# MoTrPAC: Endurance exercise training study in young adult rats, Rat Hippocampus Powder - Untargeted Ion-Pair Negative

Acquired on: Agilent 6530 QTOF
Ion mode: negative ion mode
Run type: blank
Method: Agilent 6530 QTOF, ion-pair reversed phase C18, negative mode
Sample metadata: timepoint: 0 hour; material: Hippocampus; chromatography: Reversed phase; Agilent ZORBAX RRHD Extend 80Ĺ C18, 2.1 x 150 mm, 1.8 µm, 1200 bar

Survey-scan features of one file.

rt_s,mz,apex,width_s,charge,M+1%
804,689.038,3.3e3,39,1,51
804,721.037,2.9e3,42,1,56
804,615.033,2.7e3,33,-,-
804,779.043,2.6e3,39,-,-
804,845.053,2.1e3,14,1,62
804,553.017,2.1e3,23,-,-
805,757.040,2.9e3,46,-,-
805,631.024,2.8e3,43,-,-
805,685.034,2.4e3,48,-,-
805,841.048,2.2e3,34,-,-
807,785.049,2.6e3,32,-,-
807,458.240,2.5e3,5,-,-
807,655.034,2.5e3,35,-,-
807,639.026,2.4e3,22,1,60
807,755.053,2.3e3,7,-,-
807,623.021,2.1e3,24,-,-
808,709.041,2.6e3,11,-,-
808,785.041,2.5e3,30,-,-
808,859.061,2.2e3,5,-,-
809,701.037,3.3e3,27,-,-
809,619.026,3.2e3,40,-,-
809,715.040,3.1e3,26,-,-
809,735.046,2.9e3,27,-,-
809,765.045,2.8e3,38,-,-
809,811.047,2.6e3,31,-,-
809,817.047,2.4e3,47,-,-
810,316.921,3.4e3,13,-,-
810,653.037,2.8e3,39,1,46
810,749.051,2.6e3,26,-,-
811,675.034,3.6e3,46,1,51
811,741.041,3.2e3,50,-,-
811,695.031,2.9e3,49,-,-
811,739.039,2.9e3,42,1,58
811,699.035,2.6e3,46,-,-
811,813.047,2.4e3,39,-,-
811,795.043,2.3e3,20,-,-
811,837.049,2.2e3,39,-,-
811,829.051,2.1e3,41,1,66
812,683.033,3.1e3,39,1,59
812,641.028,2.3e3,14,-,-
812,849.053,2.2e3,20,-,-
813,777.042,2.9e3,35,-,-
813,807.044,2.7e3,37,-,-
813,629.024,2.7e3,19,1,53
813,823.045,2.7e3,41,-,-
813,789.040,2.7e3,25,-,-
813,667.025,2.5e3,6,1,64
813,728.042,2.1e3,25,-,-
814,729.043,3.1e3,13,1,57
814,713.028,3.1e3,18,-,-
814,737.040,3.0e3,18,-,-
814,725.039,2.8e3,41,1,66
814,733.040,2.8e3,42,-,-
814,659.030,2.6e3,35,-,-
814,717.043,2.5e3,44,-,-
814,767.052,2.4e3,7,-,-
814,815.048,2.3e3,55,-,-
814,760.045,2.2e3,25,-,-
814,708.048,2.1e3,24,-,-
814,643.037,2.1e3,14,-,-
815,801.046,2.9e3,37,1,55
815,797.046,2.7e3,32,1,67
815,661.034,2.3e3,9,-,-
815,611.026,2.1e3,21,-,-
816,697.030,2.6e3,9,-,-
816,827.052,2.3e3,24,-,-
817,747.040,3.1e3,43,1,66
817,715.036,3.0e3,25,-,-
817,767.042,2.9e3,48,1,76
817,761.043,2.8e3,30,-,-
817,669.021,2.7e3,18,-,-
817,709.032,2.7e3,22,-,-
817,773.048,2.5e3,28,1,57
817,835.049,2.2e3,51,1,60
817,617.019,2.2e3,12,1,40
817,674.045,2.1e3,34,-,-
817,796.049,2.1e3,25,-,-
818,789.051,3.2e3,15,-,-
818,705.038,3.2e3,34,1,54
818,665.033,3.1e3,33,-,-
818,743.041,2.8e3,48,1,58
818,753.042,2.8e3,49,-,-
818,719.037,2.7e3,57,-,-
818,867.061,2.7e3,15,-,-
818,803.050,2.7e3,19,1,54
818,691.033,2.6e3,12,-,-
818,673.033,2.5e3,12,-,-
818,809.048,2.5e3,26,1,61
818,819.053,2.4e3,28,-,-
818,756.049,2.3e3,35,-,-
818,831.050,2.3e3,21,-,-
818,708.035,2.2e3,14,-,-
818,696.038,2.1e3,38,-,-
818,607.018,2.1e3,16,-,-
819,701.027,3.5e3,21,-,-
819,727.033,3.2e3,30,-,-
819,793.044,2.4e3,43,1,64
820,868.064,2.7e3,68,1,72
820,661.024,2.7e3,12,-,-
820,731.038,2.5e3,38,-,-
820,787.050,2.3e3,6,-,-
821,362.158,6.8e3,6,-,-
821,711.035,3.1e3,45,-,-
821,605.013,2.1e3,18,-,-
822,277.181,1.7e4,5,1,16
822,996.741,5.2e3,71,-,-
822,359.184,4.5e3,6,-,-
822,759.044,3.5e3,20,-,-
822,751.039,3.1e3,45,-,-
822,663.026,3.0e3,20,-,-
822,771.043,2.6e3,52,-,-
822,763.040,2.4e3,35,1,77
822,447.136,2.3e3,4,-,-
822,667.025,2.3e3,6,-,-
822,444.161,2.2e3,5,-,-
823,401.899,3.4e3,68,-,-
823,822.054,2.1e3,38,-,-
824,593.019,2.3e3,10,-,-
825,783.047,2.8e3,6,-,-
826,717.020,2.5e3,15,-,-
832,496.309,2.2e3,24,-,-
835,59.014,8.6e3,91,-,-
835,367.212,6.7e3,6,1,32
839,411.250,5.3e3,5,-,-
840,571.853,4.3e3,94,-,-
841,1151.049,2.1e3,17,-,-
844,391.289,2.7e3,16,-,-
845,1039.037,2.1e3,24,-,-
845,1121.052,2.1e3,19,-,-
847,911.763,5.2e3,47,-,-
847,1081.718,5.2e3,44,-,-
847,1181.053,2.2e3,14,-,-
849,826.786,5.7e3,65,-,-
850,656.831,4.8e3,77,-,-
850,486.876,3.5e3,17,-,-
850,1149.055,2.4e3,15,-,-
850,1145.048,2.1e3,9,-,-
854,983.973,7.1e4,4,-,-
854,980.998,3.9e4,4,1,20
854,1062.010,3.4e3,10,-,-
855,982.955,6.0e4,17,-,-
855,979.981,2.9e4,14,-,-
855,1166.659,6.0e3,9,-,-
855,1097.007,2.3e3,21,-,-
855,1153.004,2.1e3,21,-,-
855,1185.017,2.1e3,9,-,-
856,1037.999,2.7e3,9,-,-
856,1143.010,2.4e3,19,-,-
857,1129.009,2.2e3,20,-,-
857,1187.009,2.2e3,20,1,96
857,1118.022,2.2e3,11,-,-
857,1078.991,2.1e3,10,-,-
857,1197.000,2.1e3,13,-,-
858,826.757,7.1e3,17,-,-
858,434.270,3.1e3,6,-,-
858,1086.011,2.7e3,14,-,-
858,1141.003,2.5e3,17,-,-
858,1175.007,2.2e3,22,-,-
858,1149.018,2.2e3,10,-,-
858,1119.011,2.1e3,6,1,98
859,656.811,6.2e3,9,-,-
859,141.012,3.1e3,23,-,-
859,1166.026,2.5e3,16,-,-
859,1193.008,2.4e3,17,1,93
859,1154.017,2.4e3,28,1,88
859,1142.021,2.3e3,7,-,-
859,1030.015,2.1e3,9,-,-
859,1139.011,2.1e3,5,-,-
860,470.244,1.6e4,17,1,34
860,741.782,6.7e3,17,-,-
860,996.709,6.6e3,25,-,-
860,1081.678,6.0e3,13,-,-
860,571.833,5.4e3,17,-,-
860,467.269,3.9e3,13,-,-
860,1037.984,3.7e3,8,1,51
860,953.005,2.9e3,17,-,-
860,1144.015,2.6e3,21,1,80
860,1108.007,2.5e3,13,-,-
860,981.995,2.4e3,23,-,-
860,1130.011,2.4e3,12,1,94
860,1088.007,2.3e3,12,-,-
860,1157.012,2.2e3,18,1,77
860,1169.008,2.2e3,11,1,90
860,970.011,2.2e3,13,-,-
860,1127.007,2.1e3,25,-,-
860,1004.003,2.1e3,10,-,-
860,1006.005,2.1e3,24,1,77
861,911.731,6.0e3,17,-,-
861,1112.016,2.4e3,31,-,-
861,1034.006,2.3e3,10,1,66
861,1164.020,2.2e3,27,-,-
861,1044.997,2.2e3,16,-,-
861,1082.011,2.2e3,24,-,-
862,656.805,4.8e3,12,-,-
862,401.883,4.2e3,13,-,-
862,1154.995,2.6e3,13,-,-
862,573.290,2.3e3,8,-,-
862,1158.009,2.3e3,20,-,-
862,1064.008,2.2e3,17,-,-
862,1032.009,2.1e3,28,-,-
862,1054.010,2.1e3,25,1,100
863,265.137,1.9e4,5,1,17
863,529.331,6.2e3,6,1,22
863,469.010,3.0e3,12,-,-
863,1122.981,2.9e3,17,-,-
863,1118.012,2.5e3,20,-,-
863,1048.009,2.3e3,11,-,-
863,1170.008,2.3e3,4,-,-
863,1092.009,2.2e3,12,-,-
863,1117.004,2.2e3,19,-,-
863,350.112,2.2e3,5,-,-
863,512.286,2.2e3,8,1,42
863,1151.000,2.1e3,9,1,113
863,1128.010,2.1e3,10,-,-
864,1096.007,2.3e3,12,-,-
864,1104.999,2.3e3,19,1,106
864,1010.007,2.3e3,24,-,-
864,1008.006,2.3e3,20,-,-
864,1052.008,2.2e3,20,-,-
864,1027.995,2.2e3,12,-,-
864,1184.994,2.1e3,6,1,89
864,494.276,2.1e3,9,-,-
864,297.141,7.5e4,7,1,23
864,326.181,3.8e4,17,1,15
864,124.980,2.6e4,28,-,-
864,561.336,1.6e4,7,1,34
864,389.294,6.0e3,17,-,-
864,130.940,6.0e3,28,-,-
864,722.012,5.3e3,9,1,23
864,806.987,5.1e3,7,1,37
864,891.963,4.9e3,6,-,-
864,379.142,4.0e3,7,-,-
864,383.119,2.7e3,7,-,-
864,1148.020,2.6e3,24,-,-
864,440.142,2.4e3,4,-,-
864,1098.007,2.3e3,15,-,-
864,1136.011,2.2e3,17,-,-
864,1138.005,2.1e3,7,-,-
864,1190.008,2.1e3,23,-,-
865,552.064,7.7e3,7,1,21
865,467.090,7.3e3,7,-,-
865,637.039,7.3e3,9,-,-
865,572.289,4.7e3,13,1,48
865,387.013,3.3e3,24,-,-
865,1061.916,3.1e3,8,-,-
865,496.293,2.9e3,12,-,-
865,1168.017,2.6e3,9,-,-
865,143.986,2.5e3,22,-,-
865,1174.009,2.4e3,8,-,-
865,1002.009,2.4e3,23,-,-
865,1184.018,2.3e3,15,-,-
865,1050.010,2.3e3,22,-,-
865,1182.015,2.3e3,14,-,-
865,1070.013,2.2e3,22,-,-
865,943.998,2.2e3,17,-,-
865,1076.007,2.2e3,17,-,-
865,1078.013,2.1e3,19,-,-
866,146.961,1.2e4,28,-,-
866,976.952,4.6e3,7,-,-
866,365.223,2.7e3,4,-,-
866,648.319,2.5e3,4,-,-
866,1124.022,2.4e3,14,-,-
866,1140.016,2.4e3,24,-,-
866,1034.009,2.2e3,14,-,-
866,1102.019,2.2e3,9,-,-
866,1074.016,2.2e3,17,-,-
866,1142.009,2.1e3,12,-,-
866,1014.006,2.1e3,23,-,-
867,326.185,3.4e4,13,-,-
867,1146.890,3.1e3,9,-,-
867,231.936,3.1e3,22,-,-
867,467.276,2.8e3,7,-,-
867,468.273,2.3e3,11,1,50
867,1040.007,2.2e3,13,-,-
867,1134.018,2.2e3,10,-,-
867,542.298,2.2e3,20,-,-
867,1162.027,2.2e3,15,-,-
867,1172.018,2.1e3,15,-,-
868,112.982,2.7e3,25,-,-
868,1176.014,2.2e3,20,-,-
868,1116.010,2.1e3,28,-,-
869,982.966,2.1e4,13,1,29
869,656.814,5.4e3,11,-,-
869,571.839,4.8e3,13,-,-
869,1081.692,4.8e3,11,-,-
869,486.863,3.8e3,11,-,-
869,389.991,3.2e3,13,-,-
869,1110.014,2.4e3,14,-,-
869,1108.022,2.2e3,16,-,-
871,205.154,7.1e3,6,-,-
871,741.792,6.3e3,13,-,-
871,911.741,5.6e3,11,-,-
871,826.767,5.4e3,13,-,-
871,1166.664,4.7e3,11,-,-
871,1037.999,3.6e3,14,-,-
871,544.266,3.6e3,13,-,-
871,1122.012,2.3e3,28,-,-
872,572.297,4.7e3,13,-,-
872,401.889,3.5e3,10,-,-
872,388.235,3.5e3,5,-,-
874,309.165,4.8e3,5,-,-
874,1120.010,2.1e3,11,-,-
875,496.301,3.9e3,12,1,45
875,1160.918,3.3e3,7,-,-
875,494.284,2.9e3,13,-,-
876,566.086,1.2e4,6,1,24
876,651.062,1.2e4,6,-,-
876,821.011,7.5e3,7,1,31
876,389.299,6.9e3,13,1,34
876,645.310,6.1e3,5,-,-
876,809.580,3.9e3,14,-,-
876,475.162,3.0e3,6,-,-
876,489.352,2.9e3,14,1,43
876,816.261,2.5e3,5,-,-
876,737.039,2.5e3,7,-,-
877,311.160,2.1e5,6,1,19
877,575.358,3.5e4,5,1,34
877,481.111,1.4e4,6,1,24
877,730.284,6.2e3,5,-,-
877,623.327,5.6e3,5,-,-
877,900.235,4.7e3,5,1,46
877,985.211,3.9e3,5,-,-
877,494.318,3.0e3,24,-,-
877,478.137,2.9e3,5,-,-
877,132.919,2.1e3,28,-,-
880,311.169,2.0e5,5,1,18
880,575.373,3.2e4,5,-,-
880,396.146,3.2e4,5,1,21
880,481.123,1.4e4,6,1,25
880,651.079,1.1e4,6,-,-
880,393.172,1.0e4,5,-,-
880,421.226,9.3e3,4,-,-
880,736.056,7.6e3,6,-,-
880,297.153,6.3e3,19,-,-
880,906.012,6.0e3,7,-,-
880,645.326,5.8e3,5,-,-
880,730.304,5.7e3,5,1,42
880,623.344,5.2e3,5,1,51
880,985.236,4.3e3,5,-,-
880,353.200,3.9e3,4,-,-
880,475.174,3.8e3,5,-,-
880,478.149,3.2e3,5,-,-
880,489.366,2.8e3,14,1,32
880,567.104,2.7e3,6,-,-
880,1070.216,2.6e3,5,-,-
881,821.034,7.2e3,6,1,22
881,734.411,3.5e3,5,-,-
882,397.226,2.2e3,5,-,-
885,619.290,4.6e3,5,1,44
886,568.268,2.5e3,7,-,-
887,130.944,5.2e3,42,-,-
888,557.428,5.6e3,6,1,42
889,325.185,2.0e5,10,-,-
889,326.192,6.6e4,23,-,-
889,589.390,2.9e4,11,1,38
889,495.140,1.3e4,11,1,27
889,835.051,7.4e3,12,-,-
889,673.359,4.6e3,10,-,-
889,328.191,2.7e3,12,-,-
889,1098.244,2.1e3,10,1,50
890,410.162,2.5e4,11,1,23
890,580.117,1.2e4,12,1,22
890,293.179,9.7e3,5,1,21
890,407.188,8.8e3,10,1,26
890,651.376,4.8e3,8,1,40
890,1174.963,3.7e3,12,-,-
890,758.337,3.6e3,10,-,-
890,489.191,3.2e3,9,1,30
890,492.166,2.9e3,10,-,-
890,1013.268,2.6e3,10,1,50
890,844.316,2.2e3,10,-,-
891,920.028,5.7e3,13,1,33
891,1089.984,4.3e3,12,1,34
891,928.290,3.7e3,10,1,38
891,557.383,2.3e3,5,-,-
892,750.072,9.2e3,11,1,26
892,1005.005,5.3e3,12,-,-
892,496.314,5.2e3,32,1,38
893,665.095,1.0e4,12,1,29
894,843.313,3.8e3,10,-,-
898,605.321,3.0e3,6,1,29
899,602.348,2.4e3,8,1,39
900,718.417,2.4e4,5,1,43
900,655.422,9.9e3,6,1,44
900,493.338,2.7e3,33,-,-
902,424.177,7.8e3,13,1,23
902,603.405,6.9e3,12,1,48
902,594.133,4.9e3,12,1,36
902,581.320,2.5e3,6,-,-
903,339.200,5.6e4,8,1,23
903,509.154,5.5e3,7,1,21
903,679.110,4.2e3,12,1,29
903,764.088,3.8e3,12,-,-
903,849.065,3.7e3,12,1,24
903,934.042,2.7e3,13,1,37
903,1019.020,2.5e3,12,-,-
903,570.333,2.1e3,38,-,-
904,337.205,3.6e3,6,1,36
904,421.204,3.6e3,5,-,-
908,573.423,3.8e3,5,1,45
